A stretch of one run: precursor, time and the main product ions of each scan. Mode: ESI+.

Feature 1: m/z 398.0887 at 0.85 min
398.0888	100
199.0164	17
301.0355	13
283.0244	7
157.9902	6
182.0141	5
312.9706	5
312.9369	4
166.9905	4
210.0091	4
112.0760	4
185.0007	4
333.0244	3
198.0091	3
216.0196	3
309.0406	3
201.0312	3
181.0059	3
291.0291	3
356.0801	3
141.9953	2
224.9966	2
197.0018	2
313.0376	2
200.0251	2
131.9747	2
241.0142	2
117.9592	2
143.9747	2
90.9772	2
206.9833	2
312.8947	2
184.0063	2
337.0639	2
215.7795	2

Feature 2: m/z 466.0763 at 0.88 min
420.0708	100
398.0890	41
466.0763	19
301.0351	5
199.0166	3

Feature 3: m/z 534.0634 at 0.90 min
420.0709	100
466.0756	70
398.0884	29
312.9720	7
90.9773	6
313.0020	5
312.9409	4

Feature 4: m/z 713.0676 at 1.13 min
285.0472	100
179.0407	72
177.0437	61
287.0442	55
283.0501	36
338.0503	17
181.0374	16
88.0642	15
340.0474	14
232.0446	9
289.0417	6
90.0613	5
336.0520	5
230.0482	5
194.0700	4
342.0453	4
234.0409	3

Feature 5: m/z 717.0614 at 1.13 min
287.0440	100
179.0408	90
285.0471	65
289.0411	54
181.0380	47
177.0438	29
340.0469	17
342.0453	16
88.0642	13
90.0612	13
283.0504	12
338.0499	12
312.9758	10
183.0347	9
313.0084	9
234.0404	8
287.0732	8
291.0403	7
232.0429	7
193.1200	5
574.3008	4
568.3031	4
95.9640	4
196.0680	4
126.9078	4
219.1149	4
77.9214	4

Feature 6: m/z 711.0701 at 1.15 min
285.0470	100
177.0437	76
283.0500	63
179.0406	49
287.0442	20
338.0505	18
88.0643	13
336.0534	11
230.0463	8
232.0444	6
340.0475	6
313.0240	5
312.9909	4
181.0381	3
90.0611	3

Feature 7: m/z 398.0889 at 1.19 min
398.0888	100
199.0163	13
301.0352	13
312.9882	10
312.9465	10
283.0251	7
157.9899	5
312.8918	5
291.0288	5
313.0175	4
241.0144	4
337.0611	4
201.0324	4
382.6581	4
216.0202	4
309.0388	4
129.0679	3

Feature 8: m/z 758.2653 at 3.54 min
741.2389	100
398.0862	13
569.1499	13
455.1107	11
370.0899	7
201.0321	7
541.1620	6
493.9473	6
713.2396	6
281.0346	6
278.0573	5
584.3217	5
268.9961	5

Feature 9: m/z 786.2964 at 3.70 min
741.2396	100
569.1537	21
541.1589	14
398.0889	11
455.1101	9
713.2432	8
451.7350	6
458.3770	6
212.0815	6
511.1634	6
121.8652	6

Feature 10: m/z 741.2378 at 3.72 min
741.2377	100
569.1539	31
398.0876	28
370.0933	21
199.0163	18
455.1094	15
201.0321	12
512.1310	10
427.1155	9
713.2444	8
541.1607	8
112.0758	8
268.0388	7
397.0710	7
238.0276	6
278.0589	6
226.0276	5
256.0372	5
183.0222	5
323.0423	5
229.0256	5
272.0363	5
338.0569	4
346.3368	4

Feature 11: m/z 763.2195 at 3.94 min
763.2189	100
644.5176	8
491.0182	7
189.1094	7
194.9261	7
161.1930	7
141.8400	7
198.7907	7
324.0482	6
88.8605	6

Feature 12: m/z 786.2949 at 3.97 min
741.2381	100
398.0890	18
569.1525	17
370.0922	12
541.1578	9
201.0324	9
455.1098	9
713.2423	8
397.0671	6
312.6700	6
240.0421	5
512.1312	5
268.0348	4
238.0261	4
281.0342	4
183.0218	3
256.0390	3
410.0913	3
112.0761	3
586.1801	3
545.6314	3
226.0267	3
117.9670	3

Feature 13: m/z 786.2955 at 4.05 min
741.2382	100
569.1532	19
398.0887	17
370.0941	14
455.1090	9
201.0330	6
541.1617	6
199.0175	5
713.2439	4
312.6591	4
397.0705	3
112.0763	3

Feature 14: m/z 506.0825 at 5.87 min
319.0151	100
506.0822	64
337.0256	29
265.9886	26
283.9991	19
291.0381	11
435.0447	9
303.0380	5
460.0946	4

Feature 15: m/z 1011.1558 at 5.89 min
506.0823	100
319.0151	72
337.0258	20
265.9882	10
291.0382	7
283.9993	6
435.0448	6
460.0956	3
303.0381	3

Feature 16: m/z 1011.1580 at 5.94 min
506.0826	100
319.0151	54
337.0269	16
265.9892	7
435.0447	7
291.0390	5
283.9986	4
460.0975	4
627.1342	3

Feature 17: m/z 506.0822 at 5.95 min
319.0152	100
506.0822	68
337.0257	27
265.9886	24
283.9992	16
291.0382	10
435.0445	8
460.0945	5
303.0382	4

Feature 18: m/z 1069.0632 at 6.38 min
535.0356	100
188.0743	97
302.9886	57
301.9808	34
348.9764	33
293.9582	17
142.0687	11
347.9692	9
144.0843	8
313.9815	3
671.5116	3
259.9682	3

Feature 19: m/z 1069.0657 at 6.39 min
535.0358	100
188.0742	94
302.9883	58
348.9769	36
301.9805	31
293.9583	20
347.9690	11
142.0687	9
144.0841	7
259.9715	5
814.0966	4
1017.7423	3
964.7590	3
329.8196	3
329.2382	3

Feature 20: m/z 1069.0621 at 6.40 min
535.0355	100
188.0743	87
302.9888	56
348.9774	38
301.9800	23
293.9578	19
347.9691	10
142.0690	8
144.0850	6
277.9819	5
519.0142	5
410.4448	4
102.8994	4

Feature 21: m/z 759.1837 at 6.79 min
759.1838	100
623.1682	76
405.1226	47
348.0646	30
404.1150	28
540.1326	10
361.0971	9
194.0815	9
347.0573	8
137.0235	7
365.0671	7
308.0100	6
431.1008	5
141.1022	5
321.0772	4
374.0811	4
387.0767	4
330.0526	4
320.0683	4
568.1230	4
488.1543	3
470.1235	3
403.1089	3
471.1356	3
291.0059	3
483.0734	3
579.1439	2
192.0661	2
443.1029	2
325.9512	2

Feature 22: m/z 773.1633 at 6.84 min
623.1684	100
405.1227	51
773.1639	43
348.0646	32
404.1146	29
361.0972	10
347.0571	9
365.0675	8
308.0097	5
540.1312	4
330.0544	4
389.0912	3
204.0789	3

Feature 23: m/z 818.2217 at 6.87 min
623.1683	100
773.1650	93
405.1232	45
404.1152	34
348.0641	33
312.6685	16
308.0085	9
347.0549	8
361.0969	8
365.0678	8
218.1562	6
215.8996	5

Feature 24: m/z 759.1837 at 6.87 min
759.1837	100
623.1686	75
405.1219	44
348.0656	29
404.1146	25
312.6848	10
365.0666	9
137.0237	8
540.1237	7
694.0074	6
270.3390	5

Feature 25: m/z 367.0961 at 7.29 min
367.0965	100
212.0742	23
214.0689	19
200.0742	12
202.0689	9
248.0573	8
213.0774	5
190.0324	3
192.0271	3
201.0777	2
182.0636	1
184.0592	1
247.0648	1

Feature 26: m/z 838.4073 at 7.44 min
155.0705	100
312.7215	23
173.0809	20
259.1179	16
87.0449	13
241.1069	13
312.7528	12
345.1551	11
312.6821	9
838.4138	7
508.1060	7
702.8267	7
95.9523	5

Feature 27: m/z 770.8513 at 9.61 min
226.9517	100
158.9643	49
90.9773	41
362.9273	18
430.9149	11
294.9387	4

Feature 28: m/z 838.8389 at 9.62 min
226.9516	100
158.9642	45
90.9772	28
362.9265	23
430.9141	18
312.6662	4

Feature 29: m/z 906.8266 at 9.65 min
226.9517	100
158.9643	42
90.9773	35
430.9147	16
362.9264	16
312.6616	5
312.6922	3
294.9382	3
498.8987	3

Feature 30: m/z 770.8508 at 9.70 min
226.9517	100
158.9643	52
90.9772	40
362.9265	18
430.9147	10

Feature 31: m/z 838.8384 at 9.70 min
226.9516	100
158.9642	52
90.9772	39
362.9264	20
430.9140	17
294.9382	4

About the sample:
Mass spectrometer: Q Exactive
Study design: Benchmarking of a chelomics approach (post-column metal infusion to detect metal-binding compounds) against native metabolomics. Tested on E. coli Nissle culture extracts with domoic acid and on purified siderophore and domoic acid standards.
Sample: material: siderophore standard mix (apo form); run type: standard; method: with iron addition
Data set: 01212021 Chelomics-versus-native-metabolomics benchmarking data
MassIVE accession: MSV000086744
